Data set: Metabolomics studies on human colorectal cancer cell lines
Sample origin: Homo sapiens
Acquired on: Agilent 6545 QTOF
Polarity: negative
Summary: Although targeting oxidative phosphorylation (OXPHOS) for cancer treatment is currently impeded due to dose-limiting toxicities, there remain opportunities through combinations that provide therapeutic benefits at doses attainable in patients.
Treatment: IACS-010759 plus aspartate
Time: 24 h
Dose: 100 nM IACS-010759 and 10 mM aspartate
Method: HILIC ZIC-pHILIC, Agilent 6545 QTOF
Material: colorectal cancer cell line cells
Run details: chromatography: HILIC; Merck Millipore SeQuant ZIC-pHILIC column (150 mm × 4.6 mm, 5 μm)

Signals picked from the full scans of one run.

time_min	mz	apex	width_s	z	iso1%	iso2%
15.08	139.999	2.0e3	39	-	-	-
15.10	294.985	2.0e3	5	-	-	-
15.11	326.035	2.7e3	11	-	-	-
15.11	406.901	2.3e3	33	-	-	-
15.11	211.038	2.2e3	18	-	-	-
15.11	116.928	2.1e3	44	-	-	-
15.11	252.084	2.1e3	16	-	-	-
15.12	560.899	6.1e3	16	-	-	-
15.12	156.946	3.9e3	28	-	-	-
15.12	311.188	3.0e3	44	-	-	-
15.13	281.002	2.8e3	73	-	-	-
15.15	292.911	3.1e3	14	-	-	-
15.15	416.110	2.5e3	6	-	-	-
15.15	336.919	2.0e3	19	-	-	-
15.15	202.082	2.0e3	20	-	-	-
15.16	313.951	6.0e3	39	-	-	-
15.16	300.039	2.2e3	11	-	-	-
15.16	138.019	1.9e3	9	-	-	-
15.17	163.041	6.2e3	24	-	-	-
15.17	164.038	3.7e3	27	-	-	-
15.17	315.929	2.2e3	28	-	-	-
15.17	325.045	2.0e3	29	-	-	-
15.18	103.004	2.3e3	25	-	-	-
15.19	247.453	2.1e3	5	-	-	-
15.20	122.983	2.7e3	60	-	-	-
15.21	430.972	2.3e3	305	-	-	-
15.21	144.061	1.9e3	29	-	-	-
15.22	96.990	4.0e3	6	-	-	-
15.24	72.994	1.9e3	37	-	-	-
15.26	294.901	2.6e3	39	-	-	-
15.27	471.940	2.8e3	120	-	-	-
15.27	494.991	2.5e3	5	-	-	-
15.27	257.934	1.9e3	10	-	-	-
15.27	416.982	1.9e3	19	-	-	-
15.28	339.198	3.2e3	38	-	-	-
15.28	155.962	2.9e3	38	-	-	-
15.28	164.054	2.6e3	10	-	-	-
15.28	391.906	2.5e3	27	-	-	-
15.28	373.082	2.5e3	93	-	-	-
15.28	297.152	2.4e3	38	-	-	-
15.28	488.959	1.9e3	16	-	-	-
15.29	166.054	8.3e3	225	1	18	-
15.29	411.088	3.3e3	38	-	-	-
15.29	314.929	2.2e3	41	-	-	-
15.30	174.957	7.5e3	49	-	-	-
15.30	115.934	3.1e3	219	-	-	-
15.30	325.204	2.9e3	39	3	66	-
15.30	526.066	2.2e3	15	-	-	-
15.31	138.942	2.1e3	18	-	-	-
15.31	331.000	2.0e3	30	-	-	-
15.33	127.026	7.4e3	27	-	-	-
15.33	170.997	6.5e3	51	-	-	-
15.33	562.898	3.6e3	5	-	-	-
15.33	171.012	3.5e3	34	-	-	-
15.33	365.001	3.1e3	16	-	-	-
15.33	189.036	2.5e3	19	-	-	-
15.33	147.044	2.1e3	70	-	-	-
15.33	188.955	1.9e3	31	-	-	-
15.34	235.972	3.1e3	141	-	-	-
15.35	155.947	5.8e3	39	-	-	-
15.35	269.014	5.3e3	16	-	-	-
15.35	156.960	2.8e3	4	-	-	-
15.35	293.890	2.2e3	25	-	-	-
15.35	339.002	1.9e3	19	-	-	-
15.36	269.032	2.7e3	14	-	-	-
15.36	436.085	2.6e3	39	-	-	-
15.36	242.051	2.0e3	16	-	-	-
15.37	526.039	3.0e3	41	-	-	-
15.37	346.991	2.6e3	16	-	-	-
15.38	292.911	4.2e3	19	-	-	-
15.38	191.061	3.2e3	18	-	-	-
15.38	228.931	2.5e3	28	-	-	-
15.38	268.016	2.2e3	14	-	-	-
15.39	353.079	5.2e3	43	-	-	-
15.39	127.040	4.2e3	27	-	-	-
15.39	326.031	3.2e3	16	-	-	-
15.39	113.025	2.1e3	29	-	-	-
15.40	560.899	6.3e3	5	-	-	-
15.40	310.922	2.5e3	20	-	-	-
15.43	179.034	2.3e3	24	-	-	-
15.46	100.934	3.6e3	55	-	-	-
15.46	330.981	3.5e3	7	-	-	-
15.46	494.992	2.3e3	11	-	-	-
15.46	163.988	1.9e3	199	-	-	-
15.47	190.997	2.1e3	160	-	-	-
15.48	179.072	4.0e3	22	-	-	-
15.49	603.987	2.0e3	7	-	-	-
15.53	179.056	8.4e3	22	-	-	-
15.53	89.025	6.9e3	28	-	-	-
15.53	216.035	4.8e3	19	-	-	-
15.53	290.109	1.9e3	8	-	-	-
15.53	189.039	1.9e3	11	-	-	-
15.54	326.056	2.2e3	14	-	-	-
15.56	89.036	3.3e3	29	-	-	-
15.56	290.087	3.1e3	22	-	-	-
15.56	259.930	1.9e3	7	-	-	-
15.58	87.009	3.9e3	24	-	-	-
15.58	87.020	3.3e3	25	-	-	-
15.58	283.049	2.3e3	25	-	-	-
15.60	435.105	5.9e3	14	-	-	-
15.60	348.889	4.8e3	13	-	-	-
15.60	253.092	3.5e3	26	-	-	-
15.60	189.075	1.9e3	41	-	-	-
15.61	330.981	3.7e3	7	-	-	-
15.61	194.905	3.0e3	91	-	-	-
15.61	139.015	2.8e3	53	-	-	-
15.61	288.995	2.5e3	20	-	-	-
15.61	258.980	1.9e3	7	-	-	-
15.62	336.897	6.0e3	55	-	-	-
15.62	766.104	4.9e3	17	1	29	-
15.62	257.936	4.1e3	55	-	-	-
15.62	118.899	4.1e3	28	-	-	-
15.62	361.006	3.3e3	28	-	-	-
15.62	259.816	2.1e3	18	-	-	-
15.62	361.029	1.9e3	11	-	-	-
15.63	92.928	7.4e3	20	-	-	-
15.63	382.549	3.2e3	20	-	-	-
15.63	418.098	3.2e3	38	-	-	-
15.63	94.938	2.8e3	20	-	-	-
15.63	218.033	2.5e3	14	-	-	-
15.63	344.040	2.4e3	64	-	-	-
15.63	297.822	2.2e3	18	-	-	-
15.63	494.994	1.9e3	14	-	-	-
15.64	211.931	6.4e3	34	-	-	-
15.64	283.029	4.1e3	26	1	28	-
15.64	154.052	2.8e3	45	-	-	-
15.64	235.006	2.8e3	39	-	-	-
15.64	197.975	1.9e3	21	-	-	-
15.65	257.818	4.3e3	16	-	-	-
15.65	214.914	3.9e3	55	-	-	-
15.65	330.917	3.9e3	20	-	-	-
15.65	290.907	3.1e3	12	-	-	-
15.65	342.025	2.3e3	39	-	-	-
15.66	255.821	4.4e3	16	-	-	-
15.66	436.086	3.4e3	24	-	-	-
15.66	211.949	3.3e3	15	-	-	-
15.66	174.971	2.5e3	7	-	-	-
15.66	259.921	2.5e3	9	-	-	-
15.66	257.838	2.2e3	9	-	-	-
15.66	332.915	2.2e3	21	-	-	-
15.66	330.939	2.0e3	20	-	-	-
15.68	252.014	6.8e3	30	-	-	-
15.68	312.908	5.8e3	24	-	-	-
15.68	434.098	4.5e3	21	-	-	-
15.68	196.903	3.9e3	49	-	-	-
15.68	252.034	3.6e3	28	-	-	-
15.68	162.839	2.1e3	24	-	-	-
15.68	196.921	1.9e3	39	-	-	-
15.69	197.808	4.1e3	17	-	-	-
15.69	336.920	2.8e3	10	-	-	-
15.69	219.845	2.7e3	18	-	-	-
15.69	169.834	2.6e3	30	-	-	-
15.69	434.121	2.6e3	11	-	-	-
15.69	176.826	2.2e3	37	-	-	-
15.69	167.836	2.2e3	35	-	-	-
15.69	197.824	2.1e3	17	-	-	-
15.69	299.819	2.0e3	17	-	-	-
15.70	289.088	6.8e3	20	-	-	-
15.70	346.892	6.6e3	35	-	-	-
15.70	958.968	5.7e3	33	-	-	-
15.70	212.931	4.7e3	30	-	-	-
15.70	92.940	3.6e3	21	-	-	-
15.71	209.951	7.3e3	37	-	-	-
15.71	212.947	3.0e3	13	-	-	-
15.71	231.004	2.4e3	87	-	-	-
15.71	255.841	2.0e3	16	-	-	-
15.71	313.906	2.0e3	14	-	-	-
15.72	364.888	6.0e3	45	-	-	-
15.72	94.925	6.0e3	20	-	-	-
15.72	268.901	5.9e3	36	-	-	-
15.72	199.805	2.4e3	16	-	-	-
15.72	159.045	1.9e3	16	-	-	-
15.73	418.075	5.6e3	140	-	-	-
15.73	234.941	4.1e3	7	-	-	-
15.73	136.863	2.1e3	31	-	-	-
15.74	170.848	6.6e3	39	-	-	-
15.74	195.811	3.5e3	14	-	-	-
15.74	314.905	3.2e3	24	-	-	-
15.74	160.842	2.8e3	19	-	-	-
15.74	134.893	1.8e3	15	-	-	-
15.75	287.910	8.5e3	41	-	-	-
15.75	159.030	4.2e3	21	-	-	-
15.75	326.030	3.1e3	39	-	-	-
15.75	115.040	2.6e3	24	-	-	-
15.75	118.914	2.0e3	33	-	-	-
15.77	258.940	5.7e3	50	-	-	-
15.77	352.097	5.1e3	11	-	-	-
15.77	254.881	2.8e3	21	-	-	-
15.78	346.076	6.1e3	21	-	-	-
15.78	154.037	5.5e3	39	-	-	-
15.78	132.868	5.1e3	30	-	-	-
15.79	80.928	5.9e3	28	-	-	-
15.79	364.910	3.0e3	47	-	-	-
15.79	150.889	2.7e3	26	-	-	-
15.80	134.865	5.6e3	30	-	-	-
15.80	288.973	5.3e3	39	-	-	-
15.80	120.053	5.1e3	17	-	-	-
15.80	78.930	4.6e3	24	-	-	-
15.80	287.930	4.3e3	40	-	-	-
15.80	290.907	3.3e3	26	-	-	-
15.80	270.898	3.0e3	41	-	-	-
15.80	350.866	2.8e3	33	-	-	-
15.80	259.920	2.7e3	5	-	-	-
15.81	366.885	3.6e3	45	-	-	-
15.81	290.086	2.5e3	5	-	-	-
15.81	312.929	2.2e3	5	-	-	-
15.82	291.085	7.8e3	20	-	-	-
15.82	268.920	2.6e3	40	-	-	-
15.82	252.884	2.4e3	18	-	-	-
15.82	434.122	2.1e3	8	-	-	-
15.83	168.851	4.9e3	39	-	-	-
15.83	273.054	2.1e3	23	-	-	-
15.83	98.967	1.8e3	26	-	-	-
15.84	174.828	5.9e3	40	-	-	-
15.84	348.889	5.1e3	14	-	-	-
15.84	174.844	3.3e3	37	-	-	-
15.84	252.033	2.8e3	14	-	-	-
15.84	292.911	2.3e3	18	-	-	-
15.86	234.923	7.2e3	57	-	-	-
15.86	368.044	3.7e3	19	-	-	-
15.86	234.940	3.4e3	14	-	-	-
15.86	171.832	2.2e3	34	-	-	-
15.87	285.045	2.3e3	20	-	-	-
15.87	326.051	1.9e3	14	-	-	-
15.88	172.847	6.1e3	37	-	-	-
15.88	233.942	5.0e3	52	-	-	-
15.88	290.069	4.7e3	18	-	-	-
15.88	132.882	2.5e3	30	-	-	-
15.88	269.014	2.4e3	22	-	-	-
15.88	339.197	1.9e3	10	-	-	-
15.89	233.924	9.0e3	56	-	-	-
15.89	214.931	2.3e3	52	-	-	-
15.89	477.728	1.9e3	42	-	-	-
15.90	369.063	4.9e3	18	-	-	-
15.90	196.054	3.1e3	23	-	-	-
15.91	222.065	5.6e3	21	-	-	-
15.91	435.106	4.2e3	9	-	-	-
15.92	289.908	4.5e3	40	-	-	-
15.92	212.933	3.5e3	7	-	-	-
15.92	224.063	2.3e3	16	-	-	-
15.93	222.083	2.9e3	20	-	-	-
15.93	336.918	2.7e3	20	-	-	-
15.93	342.023	2.0e3	17	-	-	-
15.95	217.066	7.5e3	19	-	-	-
15.95	219.046	4.8e3	22	-	-	-
15.95	235.007	3.2e3	39	-	-	-
15.95	168.044	2.4e3	20	-	-	-
15.96	213.087	3.0e3	20	-	-	-
15.96	247.443	2.0e3	8	-	-	-
15.97	219.064	2.8e3	9	-	-	-
15.99	417.095	8.9e3	3	-	-	-
15.99	310.922	3.2e3	9	-	-	-
15.99	292.911	2.8e3	3	-	-	-
16.00	562.034	3.3e3	20	-	-	-
16.00	186.088	2.2e3	26	-	-	-
16.02	724.072	2.7e3	18	1	37	-
16.02	447.018	2.0e3	24	-	-	-
16.04	383.175	2.7e3	16	-	-	-
16.04	311.903	1.9e3	13	-	-	-
16.07	181.071	5.2e3	25	-	-	-
16.07	212.930	2.4e3	8	-	-	-
16.08	173.045	3.2e3	7	-	-	-
16.08	223.168	2.0e3	5	-	-	-
16.09	165.056	6.5e3	17	-	-	-
16.09	87.057	5.5e3	20	-	-	-
16.09	131.035	5.3e3	22	-	-	-
16.09	122.968	4.1e3	34	-	-	-
16.09	331.001	2.4e3	24	-	-	-
16.09	293.890	2.1e3	11	-	-	-
16.10	181.088	2.5e3	25	-	-	-
16.10	157.050	2.3e3	33	-	-	-
16.10	170.062	2.0e3	12	-	-	-
16.11	170.046	3.6e3	20	-	-	-
16.13	684.081	3.4e3	20	-	-	-
16.13	370.867	2.3e3	20	-	-	-
16.14	435.104	2.4e3	4	-	-	-
16.15	238.978	3.5e3	137	-	-	-
16.16	181.028	5.5e3	20	1	16	-
16.16	181.044	2.8e3	19	-	-	-
16.16	135.030	2.2e3	24	-	-	-
16.16	312.899	2.0e3	7	-	-	-
16.16	138.942	1.9e3	8	-	-	-
16.17	235.953	4.2e3	25	-	-	-
16.17	235.972	2.0e3	12	-	-	-
16.18	310.901	8.4e3	34	-	-	-
16.18	310.922	3.9e3	3	1	28	27
16.18	326.034	2.4e3	7	-	-	-
16.18	526.038	2.2e3	20	-	-	-
16.18	274.880	2.0e3	28	-	-	-
16.18	199.954	2.0e3	92	-	-	-
16.19	313.951	6.1e3	18	-	-	-
16.19	292.911	5.8e3	16	-	-	-
16.19	318.116	5.2e3	20	-	-	-
16.19	281.002	2.6e3	97	-	-	-
16.19	60.994	2.1e3	19	-	-	-
16.20	156.948	5.0e3	16	-	-	-
16.20	444.995	2.9e3	14	-	-	-
16.20	1005.007	2.5e3	676	-	-	-
16.20	247.456	1.9e3	7	-	-	-
16.20	132.938	1.9e3	30	-	-	-
16.22	156.945	5.5e3	6	-	-	-
16.22	115.921	4.4e3	32	-	-	-
16.22	219.069	2.7e3	27	-	-	-
16.22	194.938	1.9e3	27	-	-	-
16.23	391.906	2.7e3	18	-	-	-
16.23	256.095	2.6e3	17	-	-	-
16.23	293.911	2.0e3	15	-	-	-
16.24	198.970	4.9e3	144	1	23	-
16.24	157.036	3.3e3	26	-	-	-
16.24	294.898	2.5e3	11	-	-	-
16.24	416.111	2.3e3	22	-	-	-
16.24	137.936	2.2e3	17	-	-	-
16.24	306.148	2.2e3	7	-	-	-
16.25	155.947	7.5e3	20	-	-	-
16.25	155.962	3.8e3	19	-	-	-
16.25	293.890	3.6e3	14	-	-	-
16.25	314.928	2.4e3	22	-	-	-
16.25	122.983	2.2e3	43	-	-	-
16.25	145.051	2.1e3	20	-	-	-
16.25	197.022	1.9e3	24	-	-	-
16.26	315.928	2.4e3	18	-	-	-
16.27	411.087	2.6e3	48	-	-	-
16.27	192.988	1.9e3	20	-	-	-
16.27	125.001	1.9e3	20	-	-	-
16.27	380.998	1.9e3	30	-	-	-
16.28	173.974	8.8e3	20	-	-	-
16.28	188.956	2.1e3	24	-	-	-
16.28	138.939	1.9e3	18	-	-	-
16.30	233.020	5.4e3	57	-	-	-
16.30	330.979	4.2e3	419	-	-	-
16.31	351.982	3.1e3	14	-	-	-
16.32	339.902	7.1e3	66	-	-	-
16.32	369.992	5.6e3	13	-	-	-
16.32	339.924	3.3e3	57	-	-	-
16.32	223.171	2.4e3	7	-	-	-
16.33	259.110	3.7e3	13	-	-	-
16.33	444.996	2.8e3	14	-	-	-
16.33	370.015	2.6e3	13	-	-	-
16.34	217.030	7.5e3	37	-	-	-
16.34	337.925	6.3e3	72	-	-	-
16.34	120.054	6.2e3	57	-	-	-
16.34	326.031	3.1e3	23	-	-	-
16.34	339.199	2.7e3	33	-	-	-
16.34	298.988	2.6e3	14	-	-	-
16.34	140.033	2.6e3	15	-	-	-
16.34	131.060	2.1e3	24	-	-	-
16.35	257.928	2.2e3	5	-	-	-
16.35	216.035	2.1e3	19	-	-	-
16.36	131.047	5.0e3	29	-	-	-
16.36	373.081	2.2e3	34	-	-	-
16.37	560.897	9.0e3	18	-	-	-
16.37	259.090	5.8e3	11	-	-	-
16.39	233.039	2.6e3	47	-	-	-
16.39	129.055	2.3e3	28	-	-	-
16.40	179.072	7.3e3	16	-	-	-
16.40	257.077	2.2e3	25	-	-	-
16.40	354.075	1.9e3	34	-	-	-
16.41	299.137	6.1e3	22	1	26	-
16.41	293.018	5.3e3	9	-	-	-
16.41	239.022	2.3e3	14	-	-	-
16.42	166.023	4.5e3	21	-	-	-
16.42	60.010	3.9e3	30	-	-	-
16.42	99.045	2.9e3	9	-	-	-
16.42	238.127	2.8e3	41	-	-	-
16.42	60.019	2.7e3	39	-	-	-
16.42	494.992	2.4e3	5	-	-	-
16.43	116.929	2.8e3	16	-	-	-
16.43	491.078	2.6e3	12	-	-	-
16.43	240.159	2.0e3	22	-	-	-
16.43	340.069	1.9e3	20	-	-	-
16.44	374.091	2.3e3	22	-	-	-
16.44	326.051	2.0e3	11	-	-	-
16.45	333.050	8.4e3	23	-	-	-
16.45	196.028	3.3e3	18	-	-	-
16.46	239.158	3.2e3	108	-	-	-
16.46	297.152	2.3e3	36	-	-	-
16.46	544.990	1.9e3	7	-	-	-
16.48	78.978	2.1e3	6	-	-	-
16.49	436.085	2.9e3	20	-	-	-
16.49	302.118	2.8e3	10	-	-	-
16.49	282.034	2.6e3	49	-	-	-
16.50	562.871	8.7e3	72	-	-	-
16.50	435.106	4.5e3	3	-	-	-
16.50	252.014	3.3e3	21	-	-	-
16.50	360.009	2.9e3	25	-	-	-
16.50	311.188	2.5e3	35	-	-	-
16.50	362.009	2.3e3	19	-	-	-
16.51	344.037	3.6e3	20	-	-	-
16.51	302.045	2.0e3	12	-	-	-
16.52	302.098	6.0e3	14	-	-	-
16.52	311.167	4.5e3	43	-	-	-
16.52	701.085	4.3e3	20	1	32	-
16.52	410.049	2.3e3	22	-	-	-
16.52	681.103	2.1e3	20	-	-	-
16.52	238.145	1.9e3	7	-	-	-
16.52	241.964	1.9e3	72	-	-	-
16.53	350.060	5.8e3	28	-	-	-
16.53	325.183	4.2e3	46	-	-	-
16.53	265.018	2.5e3	21	-	-	-
16.53	673.093	1.9e3	20	-	-	-
